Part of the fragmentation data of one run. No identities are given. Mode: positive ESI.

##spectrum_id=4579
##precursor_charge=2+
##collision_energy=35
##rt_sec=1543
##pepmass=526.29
579.12 = 134
578.03 = 1000
516.75 = 55
456.35 = 264
455.55 = 40
436.07 = 67
435.45 = 34
415.96 = 117
324.56 = 43
294.57 = 139

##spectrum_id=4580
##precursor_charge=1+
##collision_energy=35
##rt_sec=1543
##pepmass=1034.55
1018.30 = 447
1017.26 = 357
903.12 = 337
873.13 = 282
579.09 = 760
578.12 = 368
416.96 = 1000
415.98 = 824
398.91 = 142
397.96 = 149

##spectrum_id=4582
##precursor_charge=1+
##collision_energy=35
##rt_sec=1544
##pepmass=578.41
578.01 = 1000

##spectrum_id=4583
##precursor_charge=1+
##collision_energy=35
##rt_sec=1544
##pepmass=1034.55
1034.15 = 1000
1017.15 = 27
1016.16 = 10
902.20 = 11
872.07 = 11
740.16 = 6
578.03 = 38
416.00 = 61
397.87 = 11

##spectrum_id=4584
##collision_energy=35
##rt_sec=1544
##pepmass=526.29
517.32 = 201
457.46 = 219
456.42 = 1000
455.48 = 138
451.10 = 142
435.88 = 290
417.04 = 235
415.97 = 363
324.54 = 150
294.61 = 459

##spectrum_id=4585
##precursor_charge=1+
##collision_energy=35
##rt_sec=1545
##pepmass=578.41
561.17 = 114
528.62 = 29
448.26 = 20
434.98 = 46
416.99 = 1000
380.89 = 21
272.85 = 163
270.75 = 81
254.76 = 103

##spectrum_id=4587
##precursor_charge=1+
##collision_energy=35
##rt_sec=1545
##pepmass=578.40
578.08 = 1000

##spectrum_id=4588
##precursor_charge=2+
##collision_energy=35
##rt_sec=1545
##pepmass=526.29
579.03 = 449
578.01 = 1000
517.11 = 55
457.40 = 50
456.44 = 268
455.66 = 37
435.89 = 70
415.97 = 109
324.61 = 46
294.58 = 152

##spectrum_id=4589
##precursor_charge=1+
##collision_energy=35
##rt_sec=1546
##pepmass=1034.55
1034.18 = 1000
1017.19 = 20
1016.20 = 12
902.16 = 10
872.06 = 8
578.06 = 41
415.99 = 66
397.96 = 10

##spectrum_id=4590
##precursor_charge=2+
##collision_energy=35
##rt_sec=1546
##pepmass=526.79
579.01 = 596
578.05 = 1000
517.40 = 42
457.46 = 67
456.40 = 160
436.27 = 76
417.03 = 49
416.01 = 51
324.59 = 34
294.56 = 79

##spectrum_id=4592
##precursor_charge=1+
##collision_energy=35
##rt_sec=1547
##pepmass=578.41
578.03 = 1000

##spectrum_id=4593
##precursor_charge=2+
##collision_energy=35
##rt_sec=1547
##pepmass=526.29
579.03 = 224
578.02 = 1000
516.86 = 54
456.36 = 233
455.51 = 48
435.90 = 62
415.98 = 123
369.71 = 38
324.58 = 54
294.58 = 137

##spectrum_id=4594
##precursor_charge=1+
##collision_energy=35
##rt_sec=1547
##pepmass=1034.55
1017.30 = 393
1016.13 = 182
902.18 = 122
872.05 = 148
577.98 = 569
416.00 = 1000
397.97 = 181

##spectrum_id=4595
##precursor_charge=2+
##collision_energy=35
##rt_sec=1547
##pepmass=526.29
579.01 = 653
578.05 = 1000
517.46 = 32
457.40 = 55
456.45 = 149
455.78 = 33
436.36 = 49
416.98 = 46
416.02 = 53
294.59 = 78

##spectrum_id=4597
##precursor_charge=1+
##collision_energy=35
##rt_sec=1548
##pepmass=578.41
578.04 = 1000

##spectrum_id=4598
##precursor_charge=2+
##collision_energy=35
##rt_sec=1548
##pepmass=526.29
579.04 = 243
578.02 = 1000
516.92 = 50
456.46 = 252
455.70 = 59
451.00 = 28
436.07 = 74
416.04 = 111
324.57 = 48
294.59 = 137

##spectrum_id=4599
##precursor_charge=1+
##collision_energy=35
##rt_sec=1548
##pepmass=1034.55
1034.17 = 1000
1017.25 = 22
1016.20 = 11
903.21 = 5
902.10 = 11
872.10 = 9
740.27 = 5
578.01 = 44
416.05 = 57
398.00 = 12

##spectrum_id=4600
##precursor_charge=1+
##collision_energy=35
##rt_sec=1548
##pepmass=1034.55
1018.21 = 646
1017.20 = 385
903.18 = 267
873.26 = 135
579.10 = 734
578.09 = 568
417.07 = 887
416.05 = 1000
399.03 = 167
397.96 = 150

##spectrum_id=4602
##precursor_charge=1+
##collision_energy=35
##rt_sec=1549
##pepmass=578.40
578.07 = 1000

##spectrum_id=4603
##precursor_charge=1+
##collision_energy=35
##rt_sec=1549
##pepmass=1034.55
1034.18 = 1000
1017.16 = 25
1016.16 = 13
903.26 = 5
902.15 = 9
872.12 = 11
740.07 = 6
577.99 = 46
415.95 = 64
397.98 = 13

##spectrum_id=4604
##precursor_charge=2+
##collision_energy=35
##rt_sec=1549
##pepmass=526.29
579.00 = 131
578.00 = 1000
517.06 = 34
456.42 = 230
455.67 = 70
435.85 = 87
416.02 = 126
369.94 = 23
324.53 = 42
294.53 = 141

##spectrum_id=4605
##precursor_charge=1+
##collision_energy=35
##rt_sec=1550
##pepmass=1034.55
1018.23 = 507
1017.16 = 336
903.11 = 305
873.32 = 133
579.09 = 806
578.10 = 327
417.00 = 1000
415.96 = 783
399.04 = 205
397.94 = 153

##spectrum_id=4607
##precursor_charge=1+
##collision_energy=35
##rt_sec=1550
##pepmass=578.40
578.04 = 1000

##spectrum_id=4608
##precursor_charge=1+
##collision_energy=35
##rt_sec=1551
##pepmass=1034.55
1017.27 = 280
1016.19 = 195
903.21 = 88
902.03 = 164
872.08 = 112
740.00 = 80
578.04 = 627
415.98 = 1000
397.95 = 140

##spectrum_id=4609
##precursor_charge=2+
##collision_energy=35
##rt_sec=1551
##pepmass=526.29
579.06 = 616
578.02 = 1000
457.43 = 79
456.48 = 217
455.84 = 66
436.27 = 81
417.05 = 62
416.03 = 120
324.58 = 45
294.56 = 140

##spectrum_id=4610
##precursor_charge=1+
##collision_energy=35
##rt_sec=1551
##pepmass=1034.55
1018.14 = 500
1017.17 = 328
903.15 = 234
873.08 = 226
579.02 = 802
578.01 = 457
417.02 = 987
415.97 = 1000
398.98 = 213
397.97 = 149

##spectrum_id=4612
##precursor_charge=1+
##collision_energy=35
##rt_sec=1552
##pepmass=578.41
578.03 = 1000

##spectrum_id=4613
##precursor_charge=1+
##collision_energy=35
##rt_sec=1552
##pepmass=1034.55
1017.23 = 351
1016.14 = 143
902.14 = 207
872.24 = 132
740.11 = 74
578.04 = 572
415.99 = 1000
397.95 = 146

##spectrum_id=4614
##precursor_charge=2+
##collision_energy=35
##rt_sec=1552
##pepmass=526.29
579.01 = 49
578.00 = 1000
516.96 = 55
456.32 = 284
450.73 = 24
435.83 = 69
415.99 = 148
324.63 = 44
294.59 = 133

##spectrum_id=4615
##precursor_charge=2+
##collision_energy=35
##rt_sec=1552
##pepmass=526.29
579.03 = 534
578.08 = 1000
517.35 = 28
457.49 = 65
456.47 = 147
455.66 = 26
436.34 = 61
417.05 = 50
416.00 = 49
294.59 = 82

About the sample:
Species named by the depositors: Solanum lycopersicum
Instrument: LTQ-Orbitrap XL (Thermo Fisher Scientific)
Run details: cultivar: Micro-Tom; dev stage: stage 1 fruit; tissue: fruit; ecotype: Micro-Tom; organism: Solanum lycopersicum
Title: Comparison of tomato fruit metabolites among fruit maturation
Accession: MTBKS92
